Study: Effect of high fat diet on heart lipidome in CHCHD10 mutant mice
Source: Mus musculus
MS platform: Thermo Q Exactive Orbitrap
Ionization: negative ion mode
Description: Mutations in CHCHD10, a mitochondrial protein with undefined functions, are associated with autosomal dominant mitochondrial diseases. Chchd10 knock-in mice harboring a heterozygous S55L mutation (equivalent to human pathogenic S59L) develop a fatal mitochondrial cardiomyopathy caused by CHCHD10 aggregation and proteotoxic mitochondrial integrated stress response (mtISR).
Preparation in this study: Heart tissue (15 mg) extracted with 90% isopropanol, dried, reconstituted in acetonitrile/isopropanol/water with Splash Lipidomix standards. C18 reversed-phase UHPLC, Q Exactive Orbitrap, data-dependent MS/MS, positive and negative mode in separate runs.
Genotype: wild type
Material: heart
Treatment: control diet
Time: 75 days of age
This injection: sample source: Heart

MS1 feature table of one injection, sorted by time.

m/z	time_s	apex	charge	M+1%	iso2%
1043.4983	846	4.4e4	-	-	-
1026.5081	847	1.6e5	-	-	-
1073.5074	847	9.3e4	-	-	-
798.5294	848	5.2e5	1	52	13
1027.5253	848	2.4e5	1	52	-
1023.4913	848	1.4e5	1	102	-
1080.5389	848	8.8e4	-	-	-
782.5347	848	8.0e4	-	-	-
871.5506	848	6.6e4	1	63	-
918.5872	848	6.5e4	1	82	-
1088.4815	848	6.5e4	1	107	-
1016.6427	848	6.0e4	-	-	-
379.2686	848	4.5e4	-	-	-
1006.5247	850	9.6e4	-	-	-
786.5069	850	9.4e4	1	70	-
1063.5013	850	5.7e4	-	-	-
917.5679	850	5.6e4	-	-	-
1004.5189	851	4.8e5	-	-	-
815.5422	851	2.6e5	-	-	-
988.5391	851	1.6e5	-	-	-
1090.4800	851	8.2e4	-	-	-
1566.9651	851	8.2e4	-	-	-
218.5199	851	6.4e4	-	-	-
1092.4763	851	5.9e4	-	-	-
1133.4756	851	5.8e4	-	-	-
1065.9953	851	5.1e4	-	-	-
958.5224	852	4.8e5	-	-	-
1019.4940	852	1.0e5	-	-	-
650.9486	852	8.7e4	-	-	-
875.2384	852	7.2e4	-	-	-
926.5325	853	4.2e5	1	61	20
1022.4907	853	1.8e5	-	-	-
218.8935	853	8.9e4	-	-	-
814.5385	854	5.3e5	-	-	-
218.6426	854	2.1e5	-	-	-
1021.5073	854	1.1e5	-	-	-
894.5594	854	1.0e5	-	-	-
854.4970	854	7.8e4	1	76	-
695.9952	854	6.2e4	-	-	-
649.9531	854	4.8e4	-	-	-
866.5319	855	5.3e5	1	47	-
932.5207	855	3.0e5	-	-	-
1005.5231	855	2.6e5	-	-	-
875.4928	855	1.6e5	-	-	-
1065.4877	855	6.0e4	-	-	-
1367.9770	855	5.2e4	-	-	-
749.5446	855	5.1e4	-	-	-
1072.5047	856	1.7e5	-	-	-
994.5207	856	1.5e5	1	48	-
961.5439	856	1.3e5	-	-	-
989.5418	856	1.1e5	1	66	-
1015.6402	856	1.0e5	-	-	-
1062.4978	856	9.8e4	-	-	-
816.5429	856	9.6e4	-	-	-
796.5200	856	8.0e4	-	-	-
935.5220	856	7.8e4	-	-	-
1094.4943	856	6.9e4	-	-	-
632.4933	856	6.3e4	-	-	-
819.5176	856	5.7e4	-	-	-
1129.4799	856	5.1e4	-	-	-
1079.5325	858	1.7e5	-	-	-
294.1789	858	6.8e4	-	-	-
309.1709	858	6.3e4	-	-	-
1091.4818	858	5.9e4	-	-	-
731.4856	858	5.5e4	-	-	-
734.4766	859	4.5e5	1	51	-
918.4846	859	7.1e4	-	-	-
802.4655	859	5.4e4	-	-	-
1017.4922	859	4.7e4	-	-	-
1074.5117	859	4.4e4	-	-	-
749.5167	860	4.4e4	-	-	-
1061.4915	862	1.2e5	-	-	-
893.5354	862	8.3e4	-	-	-
790.5024	862	6.8e4	-	-	-
977.4746	862	6.1e4	-	-	-
214.3828	862	5.3e4	-	-	-
956.4394	862	4.8e4	-	-	-
993.4934	863	2.6e5	1	56	19
987.4778	863	1.5e5	-	-	-
1010.4809	863	1.4e5	1	47	-
957.4429	863	6.6e4	-	-	-
816.5181	863	6.4e4	-	-	-
1077.5439	863	6.3e4	-	-	-
1055.4598	863	6.0e4	1	78	-
842.5405	863	5.4e4	-	-	-
955.4928	863	4.8e4	-	-	-
1002.4468	863	4.5e4	-	-	-
942.4964	865	3.8e5	1	47	20
231.9315	865	3.0e5	-	-	-
915.4786	865	1.4e5	1	46	48
878.4971	865	1.2e5	1	57	-
1078.4659	865	5.0e4	-	-	-
909.5184	865	4.6e4	-	-	-
736.4926	866	1.6e5	-	-	-
588.4672	866	6.3e4	1	57	-
853.5789	866	4.9e4	-	-	-
998.4478	866	4.4e4	1	84	-
1077.0430	867	7.4e4	-	-	-
340.2031	867	5.9e4	-	-	-
985.4617	867	5.5e4	-	-	-
895.4839	867	5.4e4	-	-	-
473.2822	867	5.2e4	1	31	-
946.4842	867	4.7e4	1	88	-
861.4901	867	4.5e4	1	71	-
983.4612	868	9.1e4	-	-	-
248.9215	868	6.5e4	-	-	-
892.5325	869	1.1e5	-	-	-
1266.9844	869	1.1e5	-	-	-
220.8859	870	9.4e4	-	-	-
823.4905	870	8.4e4	1	37	-
981.5064	870	7.7e4	-	-	-
737.4965	870	6.9e4	-	-	-
1103.4703	870	5.6e4	-	-	-
1149.4659	870	4.4e4	-	-	-
1019.5096	872	4.9e5	1	59	-
1013.4934	872	2.4e5	1	52	20
941.4912	872	2.0e5	-	-	-
896.4671	872	1.8e5	1	53	19
768.4975	872	1.7e5	1	70	21
1271.7471	872	1.6e5	1	65	32
1036.4982	872	1.6e5	1	63	26
1087.4960	872	1.5e5	1	53	-
1003.4949	872	1.1e5	-	-	-
1081.4814	872	1.1e5	1	57	-
846.4751	872	1.0e5	-	-	-
1035.4840	872	8.8e4	-	-	-
890.4503	872	8.2e4	1	55	-
1009.4753	872	7.7e4	-	-	-
1104.4834	872	6.3e4	-	-	-
1024.4631	872	5.6e4	1	90	66
1028.4630	872	5.0e4	1	64	-
986.4622	872	4.6e4	-	-	-
838.5169	872	4.6e4	-	-	-
967.4960	873	1.7e5	-	-	-
916.5328	873	1.7e5	1	60	-
844.4546	873	7.1e4	-	-	-
819.5186	873	6.4e4	-	-	-
1050.4408	873	6.1e4	1	102	-
807.5379	873	5.9e4	-	-	-
804.5193	873	5.4e4	-	-	-
1053.4465	873	4.8e4	-	-	-
958.4388	873	4.8e4	-	-	-
913.4576	874	9.2e4	-	-	-
818.4513	874	7.3e4	1	72	-
950.5909	874	6.4e4	-	-	-
799.5381	874	5.2e4	-	-	-
814.5148	874	5.0e4	-	-	-
602.8918	874	4.4e4	1	26	-
924.5770	875	4.2e5	1	57	23
845.4705	875	2.3e5	-	-	-
797.5352	875	2.3e5	-	-	-
791.5182	875	8.5e4	1	49	-
982.4526	875	5.5e4	-	-	-
858.4745	875	5.4e4	1	62	-
842.5140	876	1.4e5	1	55	-
806.5347	876	1.0e5	-	-	-
878.5952	876	6.4e4	1	60	-
964.4559	876	5.6e4	1	65	-
992.5641	877	5.3e4	1	73	-
909.5516	879	5.4e5	1	59	19
446.3767	880	1.7e5	1	34	-
970.6545	880	1.2e5	1	67	27
977.5404	880	6.6e4	1	48	-
782.4988	883	3.6e5	1	48	14
693.4717	883	1.4e5	1	45	-
853.5347	883	9.1e4	1	55	-
748.5146	883	7.1e4	1	48	-
972.5207	883	5.1e4	1	53	-
1031.4642	883	4.9e4	-	-	-
804.4797	883	4.6e4	1	51	-
901.5078	885	5.7e5	1	43	13
918.4969	885	1.9e5	1	48	28
904.5326	885	1.6e5	1	55	16
969.4924	885	1.5e5	1	57	-
986.4819	885	7.3e4	1	57	-
891.4800	885	5.6e4	1	44	57
265.1479	885	5.2e4	-	-	-
917.4854	886	5.9e4	-	-	-
968.5639	887	1.3e5	1	66	28
832.5513	887	9.6e4	-	-	-
917.5684	887	7.0e4	-	-	-
963.4780	887	5.6e4	1	56	-
907.5354	888	5.1e4	-	-	-
1544.8683	889	1.1e5	1	84	45
921.5582	889	1.0e5	-	-	-
1037.4905	889	8.8e4	-	-	-
1065.4933	889	6.6e4	-	-	-
1122.5115	889	5.1e4	-	-	-
984.5325	889	4.5e4	-	-	-
894.5842	889	4.4e4	-	-	-
790.5398	890	1.9e5	1	60	-
1003.5246	890	1.8e5	1	50	-
1054.5235	890	1.4e5	1	74	25
998.4897	890	1.3e5	1	70	-
212.6430	890	9.2e4	-	-	-
1066.4798	890	7.9e4	1	56	42
910.5151	890	7.1e4	1	52	-
1116.4928	890	5.3e4	1	81	-
1070.4963	890	4.8e4	-	-	-
908.5182	892	2.3e5	-	-	-
